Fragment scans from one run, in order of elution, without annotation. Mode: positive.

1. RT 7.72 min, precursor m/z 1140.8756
146.981[0.18]
164.990[0.02]
184.066[0.02]
467.252[0.01]
577.472[0.01]
577.515[0.02]
578.534[0.03]
599.498[0.14]
600.502[0.05]
601.521[0.01]
721.479[0.02]
723.492[0.21]
724.399[0.01]
724.450[0.05]
724.498[0.09]
725.506[0.02]
780.510[0.03]
780.552[0.05]
781.555[0.04]
782.333[0.01]
782.390[0.03]
782.566[1.00]
783.575[0.43]
784.465[0.02]
784.571[0.13]
785.530[0.02]
785.592[0.02]
832.572[0.02]

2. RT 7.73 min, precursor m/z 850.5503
146.980[0.90]
147.981[0.07]
164.997[0.10]
181.013[0.07]
184.033[0.07]
184.072[0.84]
185.068[0.11]
504.354[0.07]
577.472[0.12]
577.516[0.24]
597.457[0.07]
599.494[0.40]
600.489[0.09]
601.520[0.12]
723.498[0.36]
724.400[0.07]
724.486[0.22]
782.403[0.07]
782.463[0.09]
782.561[1.00]
783.491[0.10]
783.575[0.55]
784.506[0.09]
784.579[0.12]
846.598[0.10]
847.565[0.12]
847.603[0.17]
848.593[0.11]

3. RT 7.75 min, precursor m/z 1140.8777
146.982[0.16]
164.993[0.02]
184.071[0.05]
577.510[0.06]
578.525[0.03]
599.502[0.14]
600.493[0.04]
601.509[0.01]
723.355[0.02]
723.492[0.25]
724.385[0.02]
724.505[0.08]
725.498[0.04]
756.560[0.02]
780.381[0.01]
780.536[0.05]
781.542[0.04]
782.273[0.02]
782.345[0.03]
782.565[1.00]
783.380[0.03]
783.421[0.02]
783.570[0.45]
784.575[0.12]
785.590[0.03]
808.576[0.01]
832.583[0.03]
833.612[0.01]

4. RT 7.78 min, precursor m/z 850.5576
146.977[0.90]
164.993[0.08]
184.073[0.64]
185.073[0.08]
239.244[0.11]
327.225[0.08]
577.516[0.31]
578.507[0.14]
597.494[0.12]
598.458[0.10]
599.502[0.58]
600.424[0.08]
600.462[0.08]
600.508[0.23]
601.494[0.11]
722.495[0.07]
723.487[0.81]
724.455[0.13]
724.500[0.45]
725.512[0.10]
780.530[0.16]
782.569[1.00]
783.564[0.60]
784.584[0.21]
846.483[0.10]
846.591[0.39]
847.601[0.85]
848.609[0.61]

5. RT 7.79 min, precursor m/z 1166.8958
146.979[0.19]
184.073[0.43]
577.505[0.04]
577.543[0.04]
599.508[0.18]
600.507[0.10]
723.486[0.28]
724.494[0.12]
725.491[0.04]
760.587[0.13]
761.597[0.08]
780.455[0.05]
780.549[0.06]
781.551[0.04]
782.326[0.04]
782.564[1.00]
783.426[0.04]
783.478[0.08]
783.576[0.53]
784.550[0.09]
784.578[0.12]
806.584[0.08]
807.551[0.06]
808.505[0.04]
808.587[0.12]
809.593[0.04]
810.611[0.05]
833.603[0.03]

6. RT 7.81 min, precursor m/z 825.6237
95.075[0.05]
127.109[0.16]
146.981[0.12]
175.148[0.06]
184.071[1.00]
185.077[0.11]
225.146[0.07]
251.174[0.10]
253.185[0.07]
255.212[0.11]
281.216[0.05]
321.269[0.05]
355.260[0.38]
356.260[0.09]
363.302[0.49]
364.304[0.14]
371.264[0.06]
373.222[0.08]
373.267[0.16]
374.280[0.09]
381.311[0.67]
382.324[0.08]
399.320[0.15]
400.332[0.09]
417.344[0.12]
418.331[0.06]
649.499[0.06]
723.427[0.06]

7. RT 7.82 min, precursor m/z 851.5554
109.099[0.10]
146.979[0.87]
184.033[0.07]
184.071[0.92]
185.070[0.05]
265.252[0.11]
467.256[0.06]
577.253[0.08]
577.514[0.23]
578.526[0.09]
599.415[0.08]
599.489[0.62]
600.438[0.07]
600.497[0.15]
601.506[0.08]
722.445[0.05]
723.484[0.53]
724.494[0.31]
725.495[0.05]
782.370[0.08]
782.489[0.24]
782.573[1.00]
783.487[0.10]
783.576[0.45]
847.491[0.06]
847.606[0.54]
848.617[0.28]
849.606[0.15]

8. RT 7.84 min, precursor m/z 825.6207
109.100[0.14]
127.105[0.06]
146.981[0.14]
173.134[0.06]
184.071[0.82]
185.073[0.09]
253.197[0.07]
255.205[0.11]
269.190[0.11]
271.204[0.09]
273.225[0.10]
299.233[0.07]
355.197[0.07]
355.263[0.88]
356.262[0.30]
363.295[0.30]
364.303[0.17]
371.253[0.09]
373.271[0.50]
374.282[0.12]
381.232[0.07]
381.310[1.00]
382.315[0.35]
383.317[0.11]
399.318[0.17]
400.331[0.11]
417.334[0.16]
418.331[0.06]

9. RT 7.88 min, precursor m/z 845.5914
146.978[0.07]
164.994[0.01]
184.071[0.38]
338.252[0.01]
355.257[0.01]
363.296[0.01]
374.271[0.01]
381.276[0.01]
381.319[0.02]
382.308[0.01]
431.294[0.01]
437.315[0.01]
577.517[0.02]
599.441[0.01]
599.487[0.04]
661.465[0.02]
662.487[0.02]
663.507[0.01]
664.500[0.02]
721.494[0.01]
723.491[0.03]
780.552[0.01]
782.564[0.07]
783.564[0.02]
785.445[0.01]
841.573[0.01]
842.587[0.01]
845.593[1.00]

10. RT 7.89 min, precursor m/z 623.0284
125.986[0.05]
245.941[0.07]
247.934[0.04]
270.985[0.05]
287.946[0.06]
289.948[0.06]
290.923[0.06]
291.940[0.05]
331.949[0.10]
333.947[0.04]
351.957[0.11]
393.963[0.26]
394.973[0.07]
395.967[0.05]
413.970[0.11]
415.961[0.16]
416.954[0.07]
433.980[0.05]
455.981[0.17]
457.977[0.06]
475.993[0.23]
477.988[0.37]
478.981[0.09]
540.006[0.82]
540.997[0.11]
558.019[0.26]
559.015[0.07]
623.031[1.00]

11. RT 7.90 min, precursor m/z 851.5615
146.980[0.21]
184.018[0.01]
184.072[0.17]
431.272[0.01]
439.306[0.01]
467.248[0.02]
577.519[0.07]
578.529[0.02]
597.500[0.01]
599.495[0.10]
600.409[0.02]
600.504[0.06]
723.497[0.15]
724.429[0.02]
724.498[0.06]
725.473[0.02]
780.518[0.01]
782.379[0.02]
782.569[0.23]
783.421[0.01]
783.570[0.11]
784.554[0.03]
847.301[0.02]
847.605[0.74]
848.368[0.03]
848.609[1.00]
849.358[0.01]
849.614[0.43]

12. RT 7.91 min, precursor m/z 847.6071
146.979[0.02]
184.074[0.02]
356.262[0.01]
363.304[0.01]
364.300[0.01]
373.272[0.01]
381.300[0.01]
381.321[0.01]
382.314[0.01]
599.503[0.02]
723.493[0.02]
724.496[0.01]
782.563[0.03]
783.563[0.01]
845.426[0.01]
845.591[0.09]
847.606[1.00]

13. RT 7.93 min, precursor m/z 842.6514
184.072[0.72]
213.163[0.07]
251.180[0.11]
253.190[0.08]
255.213[0.07]
355.262[0.57]
356.262[0.11]
363.302[0.94]
364.306[0.31]
365.316[0.05]
373.270[0.33]
374.271[0.10]
381.313[1.00]
382.315[0.25]
399.321[0.13]
400.329[0.06]
417.334[0.06]
735.577[0.08]
736.569[0.05]
753.576[0.10]
754.589[0.07]
771.602[0.16]
772.598[0.07]
782.569[0.10]
783.565[0.12]
789.603[0.10]
790.608[0.06]
825.631[0.08]

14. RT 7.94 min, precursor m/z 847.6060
146.979[0.04]
184.072[0.05]
185.071[0.01]
355.261[0.01]
356.259[0.01]
363.303[0.01]
364.309[0.01]
381.314[0.01]
382.323[0.01]
383.316[0.01]
577.511[0.02]
578.533[0.01]
599.499[0.04]
600.490[0.01]
661.485[0.01]
662.483[0.01]
663.495[0.01]
723.491[0.04]
724.493[0.02]
780.566[0.01]
782.561[0.08]
783.531[0.01]
783.583[0.02]
785.487[0.01]
787.481[0.01]
844.534[0.01]
845.580[0.09]
847.605[1.00]

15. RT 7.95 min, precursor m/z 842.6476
146.978[0.19]
184.073[1.00]
185.071[0.06]
253.201[0.05]
271.206[0.05]
281.220[0.04]
353.236[0.07]
355.253[0.20]
356.257[0.07]
363.256[0.05]
363.305[0.34]
364.299[0.11]
373.272[0.12]
381.239[0.04]
381.315[0.26]
382.306[0.19]
399.320[0.09]
599.500[0.06]
661.443[0.06]
661.496[0.07]
663.498[0.05]
723.487[0.08]
771.605[0.10]
782.561[0.10]
783.576[0.07]
785.486[0.04]
789.613[0.05]
790.597[0.05]

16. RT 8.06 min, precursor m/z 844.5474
146.979[0.40]
184.029[0.06]
184.072[1.00]
355.260[0.20]
363.311[0.15]
364.315[0.10]
373.275[0.20]
381.244[0.07]
381.309[0.43]
382.301[0.14]
399.319[0.09]
417.326[0.06]
577.516[0.06]
599.481[0.08]
661.481[0.84]
662.416[0.07]
662.483[0.23]
663.423[0.10]
663.491[0.12]
771.565[0.07]
782.464[0.07]
782.562[0.09]
783.567[0.13]
785.449[0.32]
785.481[0.28]
786.470[0.25]
787.485[0.10]
844.540[0.29]

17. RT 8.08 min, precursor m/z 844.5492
146.978[0.28]
184.072[1.00]
185.073[0.07]
307.243[0.06]
355.260[0.15]
363.298[0.12]
364.309[0.07]
373.269[0.07]
381.271[0.08]
381.311[0.33]
382.318[0.10]
383.333[0.07]
399.334[0.06]
599.510[0.07]
661.374[0.06]
661.476[0.56]
662.494[0.22]
663.468[0.08]
723.491[0.06]
780.531[0.07]
782.556[0.13]
783.552[0.06]
785.373[0.08]
785.467[0.33]
786.477[0.17]
787.472[0.07]
789.496[0.06]
844.553[0.18]

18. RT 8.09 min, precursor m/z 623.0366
204.975[0.05]
266.934[0.05]
268.996[0.05]
289.944[0.08]
290.003[0.06]
291.945[0.06]
331.927[0.09]
331.955[0.12]
333.951[0.06]
349.966[0.06]
351.954[0.07]
353.958[0.12]
371.973[0.08]
373.957[0.05]
391.973[0.05]
393.975[0.25]
411.987[0.07]
413.980[0.16]
414.956[0.05]
415.972[0.11]
455.988[0.22]
457.982[0.10]
475.990[0.11]
477.984[0.32]
540.005[0.80]
541.006[0.12]
558.018[0.28]
623.032[1.00]

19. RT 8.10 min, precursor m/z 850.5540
146.978[0.73]
164.995[0.05]
184.071[0.88]
185.076[0.07]
441.237[0.06]
577.521[0.22]
578.515[0.06]
597.476[0.06]
599.411[0.09]
599.507[0.39]
600.498[0.16]
601.503[0.11]
723.309[0.05]
723.479[0.47]
724.442[0.09]
724.497[0.19]
780.496[0.06]
780.553[0.08]
781.554[0.09]
782.489[0.18]
782.563[1.00]
783.478[0.06]
783.572[0.38]
784.579[0.13]
796.547[0.07]
847.600[0.79]
848.472[0.08]
848.606[0.77]

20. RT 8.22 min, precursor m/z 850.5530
146.981[0.79]
147.985[0.09]
164.998[0.08]
184.071[0.84]
185.076[0.05]
577.516[0.36]
578.524[0.10]
597.474[0.06]
599.500[0.59]
600.450[0.09]
600.502[0.21]
601.491[0.07]
663.506[0.08]
664.489[0.08]
665.503[0.07]
721.479[0.06]
723.358[0.09]
723.486[0.51]
724.481[0.26]
725.493[0.07]
780.572[0.07]
781.557[0.06]
782.303[0.06]
782.565[1.00]
783.564[0.42]
784.583[0.18]
847.601[0.14]
848.602[0.14]

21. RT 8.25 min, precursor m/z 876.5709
146.978[0.76]
184.072[0.42]
200.948[0.06]
222.015[0.07]
264.271[0.17]
282.281[0.06]
465.236[0.10]
518.499[0.10]
603.479[0.16]
603.534[0.28]
604.508[0.07]
625.400[0.09]
625.442[0.11]
625.514[0.72]
626.487[0.15]
626.524[0.19]
627.501[0.10]
665.498[0.06]
724.501[0.07]
749.505[0.50]
750.497[0.14]
751.491[0.07]
806.543[0.06]
808.433[0.10]
808.576[1.00]
809.521[0.11]
809.581[0.42]
810.563[0.10]

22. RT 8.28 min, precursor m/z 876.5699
146.939[0.07]
146.980[1.00]
184.068[0.45]
265.246[0.05]
465.236[0.08]
553.372[0.05]
601.518[0.06]
603.462[0.07]
603.525[0.25]
604.536[0.09]
623.488[0.06]
625.427[0.09]
625.521[0.49]
626.508[0.19]
627.519[0.10]
747.450[0.06]
747.509[0.06]
749.382[0.07]
749.514[0.47]
750.444[0.16]
750.521[0.37]
751.505[0.06]
807.597[0.06]
808.417[0.08]
808.581[0.89]
809.455[0.07]
809.578[0.43]
810.604[0.17]

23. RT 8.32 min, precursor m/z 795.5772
146.979[0.24]
184.071[1.00]
185.077[0.06]
599.507[0.05]
600.502[0.02]
603.522[0.03]
604.533[0.02]
611.465[0.04]
613.502[0.03]
615.499[0.02]
625.515[0.08]
626.511[0.03]
723.491[0.08]
724.505[0.05]
735.457[0.05]
736.469[0.05]
737.469[0.02]
739.474[0.03]
749.508[0.15]
750.511[0.08]
780.553[0.07]
781.556[0.02]
782.497[0.05]
782.569[0.16]
783.564[0.07]
784.578[0.02]
786.606[0.05]
787.596[0.03]

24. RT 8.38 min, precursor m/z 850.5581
146.981[1.00]
184.071[0.49]
415.217[0.06]
478.320[0.04]
500.311[0.04]
577.514[0.17]
578.520[0.08]
597.463[0.05]
599.494[0.28]
600.490[0.11]
601.523[0.05]
631.314[0.06]
663.492[0.10]
664.504[0.10]
665.481[0.04]
712.540[0.05]
723.395[0.06]
723.493[0.45]
724.394[0.04]
724.497[0.18]
725.492[0.09]
780.572[0.04]
782.564[0.71]
783.559[0.27]
784.570[0.15]
787.435[0.04]
847.606[0.06]
848.585[0.04]

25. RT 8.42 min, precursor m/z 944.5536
117.043[0.05]
146.977[0.44]
164.968[0.05]
184.058[0.07]
224.079[0.05]
290.037[0.06]
326.061[0.13]
341.290[0.07]
603.533[0.15]
605.559[0.06]
625.453[0.09]
625.516[0.39]
626.514[0.30]
682.483[0.06]
741.537[0.09]
749.515[0.38]
750.507[0.15]
751.507[0.06]
775.502[0.06]
782.479[0.06]
782.531[0.06]
782.572[0.07]
782.615[0.10]
783.539[0.05]
783.585[0.07]
808.588[1.00]
809.583[0.45]
810.593[0.20]

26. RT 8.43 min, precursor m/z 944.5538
109.100[0.07]
146.977[0.69]
184.076[0.11]
228.093[0.07]
285.216[0.07]
286.058[0.07]
290.035[0.11]
290.167[0.07]
326.062[0.33]
336.935[0.07]
502.276[0.08]
603.547[0.17]
625.517[0.72]
626.519[0.37]
627.513[0.16]
682.477[0.10]
723.448[0.08]
749.488[0.44]
750.388[0.09]
750.500[0.21]
751.501[0.12]
782.534[0.08]
782.576[0.08]
808.470[0.17]
808.584[1.00]
809.592[0.55]
810.504[0.08]
810.557[0.20]

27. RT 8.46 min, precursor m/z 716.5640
121.099[0.01]
123.119[0.01]
184.015[0.02]
184.071[1.00]
185.074[0.03]
247.248[0.02]
252.265[0.14]
253.263[0.03]
254.248[0.02]
264.266[0.52]
265.272[0.13]
266.272[0.02]
272.257[0.03]
282.232[0.01]
282.281[0.06]
283.286[0.02]
296.267[0.01]
310.935[0.01]
355.257[0.03]
506.492[0.04]
507.491[0.01]
518.490[0.09]
519.501[0.03]
520.509[0.02]
536.500[0.06]
537.486[0.02]
537.511[0.02]
698.566[0.03]

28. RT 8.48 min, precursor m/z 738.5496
109.103[0.01]
123.118[0.02]
132.091[0.01]
146.984[0.01]
184.071[0.23]
185.033[0.02]
185.062[0.01]
185.083[0.02]
204.061[0.01]
355.262[0.01]
413.261[0.01]
435.246[0.01]
436.239[0.01]
484.322[0.02]
494.296[0.01]
512.315[0.01]
534.453[0.01]
558.480[0.08]
559.419[0.01]
559.494[0.02]
576.500[0.01]
577.525[0.01]
601.535[0.01]
682.419[0.02]
682.477[0.05]
683.449[0.01]
735.501[0.01]
738.551[1.00]

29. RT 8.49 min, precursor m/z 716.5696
104.102[0.02]
125.002[0.03]
184.072[1.00]
185.081[0.03]
247.245[0.01]
252.206[0.02]
252.267[0.17]
253.264[0.03]
254.252[0.01]
264.204[0.03]
264.267[0.69]
265.268[0.12]
266.267[0.02]
272.255[0.03]
282.277[0.08]
283.284[0.01]
506.495[0.03]
507.479[0.02]
507.502[0.02]
518.488[0.12]
519.497[0.04]
520.466[0.01]
520.502[0.02]
536.426[0.02]
536.507[0.07]
537.503[0.03]
538.495[0.02]
698.541[0.02]

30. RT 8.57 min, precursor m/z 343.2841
98.982[0.03]
124.996[0.05]
135.117[0.02]
184.070[1.00]
185.077[0.05]
186.065[0.02]
256.255[0.03]
264.265[0.67]
265.267[0.13]
266.275[0.02]
341.269[0.02]
341.296[0.02]

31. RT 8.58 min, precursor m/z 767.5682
146.980[0.57]
184.072[0.83]
185.078[0.06]
186.076[0.05]
542.490[0.56]
543.494[0.16]
603.479[0.07]
603.533[0.06]
604.539[0.07]
625.513[0.32]
626.517[0.14]
627.520[0.04]
666.376[0.08]
666.483[1.00]
667.343[0.04]
667.487[0.35]
668.447[0.05]
668.489[0.11]
669.486[0.05]
709.490[0.04]
725.396[0.04]
725.553[0.94]
726.436[0.04]
726.556[0.54]
727.560[0.15]
749.511[0.40]
750.502[0.18]
751.515[0.06]

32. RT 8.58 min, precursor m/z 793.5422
146.981[0.38]
164.986[0.03]
184.072[0.46]
185.075[0.08]
186.077[0.05]
502.502[0.03]
521.523[0.03]
542.489[0.86]
543.491[0.31]
544.490[0.07]
599.486[0.03]
611.474[0.03]
613.420[0.03]
613.477[0.09]
625.516[0.05]
626.516[0.03]
666.292[0.03]
666.348[0.07]
666.483[1.00]
667.484[0.42]
668.498[0.08]
725.358[0.04]
725.554[0.70]
726.411[0.03]
726.556[0.38]
727.566[0.07]
749.513[0.05]
782.564[0.03]

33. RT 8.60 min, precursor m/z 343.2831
104.103[0.02]
124.998[0.07]
184.010[0.01]
184.071[1.00]
185.072[0.06]
256.262[0.03]
264.266[0.60]
265.267[0.11]
266.270[0.01]

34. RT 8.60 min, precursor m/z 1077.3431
184.069[0.02]
542.482[0.02]
543.498[0.01]
666.478[0.14]
667.483[0.07]
668.483[0.01]
725.289[0.02]
725.554[1.00]
726.560[0.39]
727.559[0.11]
728.563[0.03]
808.585[0.01]

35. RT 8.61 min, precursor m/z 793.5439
124.999[0.02]
146.979[0.30]
184.070[0.31]
185.070[0.04]
186.081[0.05]
502.492[0.02]
520.503[0.03]
542.487[0.97]
543.489[0.25]
544.503[0.06]
599.490[0.03]
603.543[0.03]
613.469[0.04]
625.475[0.03]
625.521[0.03]
666.374[0.11]
666.481[1.00]
667.482[0.34]
668.401[0.02]
668.492[0.12]
723.558[0.02]
725.426[0.07]
725.553[0.61]
726.448[0.05]
726.556[0.31]
727.563[0.08]
749.518[0.02]
782.575[0.03]

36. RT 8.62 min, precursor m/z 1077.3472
184.077[0.02]
542.491[0.03]
543.486[0.01]
666.391[0.01]
666.482[0.18]
667.485[0.08]
668.486[0.02]
725.335[0.01]
725.556[1.00]
726.559[0.47]
727.561[0.14]
728.563[0.03]
808.579[0.02]

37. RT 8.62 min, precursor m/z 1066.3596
124.995[0.01]
184.072[1.00]
185.074[0.08]
186.073[0.01]
542.490[0.01]
666.481[0.10]
667.481[0.04]
703.576[0.31]
704.464[0.01]
704.580[0.14]
705.582[0.04]
725.356[0.01]
725.411[0.03]
725.556[0.43]
726.410[0.01]
726.456[0.03]
726.560[0.22]
727.567[0.06]
728.563[0.01]
793.545[0.01]

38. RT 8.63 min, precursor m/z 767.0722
146.981[0.39]
184.071[0.62]
185.075[0.10]
186.074[0.06]
524.287[0.04]
542.486[0.33]
543.447[0.11]
543.486[0.12]
603.536[0.10]
623.497[0.04]
625.512[0.32]
626.517[0.10]
627.526[0.05]
666.350[0.04]
666.481[0.74]
667.412[0.06]
667.483[0.33]
668.488[0.07]
725.562[1.00]
726.442[0.07]
726.562[0.36]
727.571[0.11]
728.579[0.04]
749.423[0.06]
749.510[0.31]
750.510[0.16]
751.510[0.04]
763.544[0.04]

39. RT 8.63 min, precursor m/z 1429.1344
184.073[0.03]
198.089[0.02]
542.501[0.01]
666.386[0.02]
666.484[0.13]
667.399[0.01]
667.481[0.06]
668.490[0.03]
703.571[0.01]
725.306[0.01]
725.346[0.02]
725.553[1.00]
726.561[0.52]
727.441[0.02]
727.567[0.13]
728.520[0.02]
728.558[0.02]
808.568[0.01]
809.591[0.02]
1429.141[0.09]

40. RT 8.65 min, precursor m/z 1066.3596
184.072[1.00]
185.074[0.06]
186.078[0.02]
198.080[0.01]
542.487[0.01]
666.484[0.07]
667.478[0.03]
668.491[0.01]
703.378[0.01]
703.573[0.37]
704.404[0.01]
704.575[0.13]
705.580[0.04]
725.556[0.42]
726.385[0.01]
726.565[0.21]
727.554[0.05]
793.539[0.02]
808.569[0.01]

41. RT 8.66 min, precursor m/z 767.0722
146.979[0.45]
164.987[0.05]
184.072[0.62]
185.073[0.08]
465.242[0.04]
525.318[0.05]
542.429[0.12]
542.486[0.40]
543.493[0.19]
603.528[0.11]
604.536[0.08]
625.438[0.04]
625.515[0.30]
626.451[0.04]
626.513[0.11]
627.528[0.08]
666.484[0.66]
667.400[0.04]
667.481[0.26]
668.496[0.06]
725.556[1.00]
726.559[0.46]
727.555[0.11]
749.423[0.06]
749.511[0.40]
750.468[0.12]
750.513[0.13]
751.506[0.05]

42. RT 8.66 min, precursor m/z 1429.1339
184.063[0.01]
198.088[0.01]
666.482[0.07]
667.486[0.04]
703.559[0.01]
703.589[0.01]
725.359[0.04]
725.554[1.00]
726.278[0.01]
726.564[0.46]
727.419[0.01]
727.562[0.09]
728.569[0.02]
808.561[0.02]
1429.130[0.15]

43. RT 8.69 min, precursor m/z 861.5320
146.979[0.30]
184.069[0.08]
520.466[0.04]
542.333[0.04]
542.414[0.13]
542.491[0.65]
543.494[0.24]
544.496[0.07]
617.478[0.03]
666.328[0.07]
666.482[1.00]
667.311[0.05]
667.489[0.44]
668.502[0.12]
675.534[0.13]
676.539[0.05]
677.510[0.04]
725.412[0.10]
725.556[0.98]
726.433[0.07]
726.561[0.33]
727.560[0.12]
749.501[0.03]
798.486[0.03]
799.519[0.04]
801.544[0.03]
808.603[0.03]
859.579[0.04]

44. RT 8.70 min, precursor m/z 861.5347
146.979[0.27]
164.993[0.03]
184.071[0.11]
502.498[0.03]
520.506[0.05]
542.494[0.87]
543.486[0.21]
544.491[0.09]
666.282[0.03]
666.324[0.06]
666.485[1.00]
667.383[0.05]
667.487[0.36]
668.393[0.03]
668.483[0.09]
675.529[0.03]
679.552[0.03]
722.548[0.03]
725.303[0.03]
725.337[0.04]
725.395[0.04]
725.560[0.75]
726.422[0.04]
726.554[0.36]
727.521[0.05]
727.566[0.09]
858.554[0.03]
859.594[0.03]

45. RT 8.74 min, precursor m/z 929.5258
184.069[0.06]
188.090[0.13]
220.006[0.04]
220.033[0.08]
250.041[0.04]
265.259[0.05]
286.065[0.06]
290.030[0.08]
326.066[0.08]
339.283[0.23]
542.485[0.32]
543.492[0.18]
623.473[0.06]
623.518[0.05]
624.512[0.07]
625.517[0.48]
626.513[0.17]
627.512[0.10]
666.390[0.08]
666.480[0.58]
667.482[0.19]
668.466[0.05]
725.430[0.09]
725.554[1.00]
726.548[0.35]
727.548[0.13]
808.577[0.05]
847.617[0.05]

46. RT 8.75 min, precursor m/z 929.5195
120.957[0.05]
146.979[0.06]
184.073[0.10]
188.085[0.10]
203.187[0.09]
220.036[0.14]
268.057[0.08]
286.061[0.05]
304.074[0.06]
326.039[0.07]
326.066[0.08]
339.284[0.25]
542.494[0.42]
543.487[0.13]
544.494[0.07]
623.498[0.08]
624.479[0.06]
625.411[0.11]
625.518[0.59]
626.523[0.28]
666.358[0.10]
666.478[0.90]
667.488[0.32]
668.478[0.05]
725.452[0.15]
725.555[1.00]
726.555[0.47]
727.555[0.14]

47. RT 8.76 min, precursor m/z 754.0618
125.000[0.01]
146.979[0.10]
184.071[1.00]
185.062[0.02]
542.443[0.04]
542.497[0.09]
543.444[0.01]
543.486[0.03]
577.517[0.01]
578.507[0.01]
599.504[0.05]
600.493[0.02]
625.512[0.02]
666.387[0.02]
666.478[0.17]
667.476[0.07]
668.489[0.02]
703.562[0.03]
704.586[0.01]
723.480[0.04]
724.499[0.02]
725.430[0.03]
725.554[0.27]
726.553[0.10]
727.522[0.02]
727.570[0.02]
749.514[0.02]
750.469[0.02]

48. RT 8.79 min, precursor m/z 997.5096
146.974[0.05]
147.979[0.03]
444.220[0.03]
542.483[0.21]
543.487[0.11]
664.484[0.03]
666.284[0.03]
666.392[0.06]
666.490[0.40]
667.490[0.18]
668.479[0.05]
723.503[0.03]
725.553[1.00]
726.411[0.04]
726.558[0.40]
727.553[0.10]
728.555[0.03]
749.515[0.04]
808.582[0.05]

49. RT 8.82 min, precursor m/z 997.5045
146.978[0.09]
147.990[0.04]
264.089[0.03]
305.985[0.04]
542.399[0.06]
542.496[0.14]
543.504[0.06]
626.518[0.03]
666.357[0.03]
666.482[0.53]
667.424[0.10]
667.478[0.11]
667.513[0.10]
668.504[0.04]
725.334[0.03]
725.551[1.00]
726.324[0.03]
726.409[0.03]
726.463[0.05]
726.555[0.49]
727.576[0.08]
728.606[0.05]
749.515[0.04]
782.583[0.03]
783.572[0.03]
808.494[0.04]
808.589[0.09]
809.596[0.03]

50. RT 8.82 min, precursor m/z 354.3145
95.084[0.02]
98.985[0.02]
104.110[0.03]
107.091[0.01]
124.997[0.16]
125.997[0.02]
144.077[0.02]
156.076[0.01]
183.994[0.01]
184.071[1.00]
185.075[0.05]
185.124[0.01]
186.081[0.02]
199.154[0.01]
256.264[0.02]
262.258[0.01]
264.169[0.01]
264.266[0.52]
265.214[0.01]
265.270[0.14]
354.313[0.36]

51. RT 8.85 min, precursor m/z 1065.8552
146.981[0.03]
184.072[1.00]
185.047[0.02]
185.075[0.07]
542.513[0.02]
666.487[0.12]
667.495[0.08]
703.430[0.03]
703.576[0.42]
704.495[0.03]
704.587[0.14]
705.575[0.02]
725.288[0.02]
725.558[0.94]
726.354[0.02]
726.444[0.04]
726.561[0.49]
727.311[0.02]
727.557[0.11]
728.523[0.02]
729.568[0.03]
782.565[0.05]
793.541[0.10]
794.550[0.07]
795.528[0.03]
808.572[0.14]
809.590[0.06]
861.531[0.02]

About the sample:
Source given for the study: animalia
Acquired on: maXis
Preparation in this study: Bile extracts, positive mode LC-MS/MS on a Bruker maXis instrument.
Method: positive mode LC-MS/MS, maXis
Material: bile
Project: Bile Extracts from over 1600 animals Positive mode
